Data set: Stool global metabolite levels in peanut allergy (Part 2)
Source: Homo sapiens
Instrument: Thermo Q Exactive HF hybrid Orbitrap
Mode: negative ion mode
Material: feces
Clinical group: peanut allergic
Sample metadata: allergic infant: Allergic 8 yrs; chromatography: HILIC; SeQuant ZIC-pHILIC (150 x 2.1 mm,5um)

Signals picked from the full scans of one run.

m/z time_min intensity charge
76.9870 0.05 5.7e4 -
167.0556 0.08 1.6e5 -
209.0664 0.08 1.1e5 -
181.0711 0.08 1.0e5 -
239.0768 0.08 9.0e4 -
177.0401 0.08 6.4e4 -
121.0498 0.10 2.4e5 -
88.8243 0.10 4.8e4 -
225.0612 0.10 4.3e4 -
131.0342 0.12 2.5e5 -
135.0444 0.12 2.4e5 1
179.0555 0.12 2.4e5 -
71.0128 0.12 2.0e5 -
193.0711 0.12 1.8e5 -
146.0242 0.12 1.7e5 -
165.0400 0.12 1.6e5 -
122.0239 0.12 1.6e5 -
85.0285 0.12 1.6e5 -
135.0656 0.12 1.5e5 -
100.0395 0.12 1.2e5 -
98.9660 0.12 1.1e5 -
94.0289 0.12 1.1e5 -
80.9641 0.12 1.1e5 -
165.0552 0.12 1.1e5 -
80.0108 0.12 1.1e5 -
125.0236 0.12 1.0e5 -
150.0556 0.12 1.0e5 -
164.0710 0.12 1.0e5 -
134.0466 0.12 9.9e4 -
142.0503 0.12 9.3e4 -
137.0238 0.12 9.3e4 -
83.0128 0.12 7.6e4 -
99.0443 0.12 7.0e4 -
124.0009 0.12 6.6e4 -
160.0609 0.12 6.5e4 -
149.0603 0.12 6.4e4 -
123.0555 0.12 6.2e4 -
104.9991 0.12 5.9e4 -
136.0395 0.12 5.7e4 -
144.0660 0.12 5.7e4 -
181.0500 0.12 5.7e4 -
239.0592 0.12 5.6e4 -
165.0665 0.12 5.5e4 -
128.9798 0.12 5.5e4 -
250.1446 0.12 5.4e4 -
118.0500 0.12 5.4e4 -
112.0509 0.12 5.0e4 -
137.1039 0.12 4.9e4 -
148.0610 0.12 4.6e4 -
194.0818 0.12 4.4e4 -
150.0009 0.12 4.1e4 -
127.0757 0.14 2.5e5 -
171.1385 0.14 1.5e5 -
128.0710 0.14 1.1e5 -
281.2484 0.14 1.1e5 1
84.9897 0.14 1.0e5 -
215.0093 0.14 1.0e5 -
233.1545 0.14 1.0e5 1
129.0914 0.14 9.9e4 -
199.1699 0.14 8.9e4 -
143.0708 0.14 8.0e4 -
74.0237 0.14 7.6e4 -
171.0197 0.14 5.0e4 -
199.0761 0.14 4.7e4 -
205.1341 0.14 4.6e4 -
137.0252 0.14 4.2e4 -
164.0713 0.16 6.5e4 -
178.0872 0.16 4.8e4 -
89.0082 0.20 2.6e5 -
92.0334 0.20 1.8e5 -
125.0238 0.20 5.2e4 -
93.0003 0.22 1.0e5 -
103.0392 0.25 6.5e4 -
122.0241 0.25 5.7e4 -
103.9979 0.25 4.1e4 -
136.0509 0.27 7.8e4 -
128.0710 0.27 4.4e4 -
145.0513 0.29 1.7e5 -
138.0666 0.29 1.1e5 -
110.0351 0.29 9.3e4 -
123.0557 0.29 8.6e4 -
122.0353 0.29 8.1e4 -
120.0560 0.29 7.4e4 -
111.0556 0.29 7.2e4 -
97.0398 0.29 6.9e4 -
159.0671 0.29 6.7e4 -
124.0511 0.29 6.7e4 -
114.0189 0.29 6.4e4 -
177.0776 0.29 6.3e4 -
134.0718 0.29 5.9e4 -
95.0241 0.29 5.5e4 -
171.0668 0.29 5.4e4 -
100.0395 0.29 4.8e4 -
121.0400 0.29 4.5e4 -
130.0406 0.29 4.1e4 -
91.0291 0.32 2.5e5 -
163.0619 0.32 1.7e5 1
86.0237 0.32 1.3e5 -
82.0401 0.32 1.1e5 -
148.0511 0.32 1.1e5 -
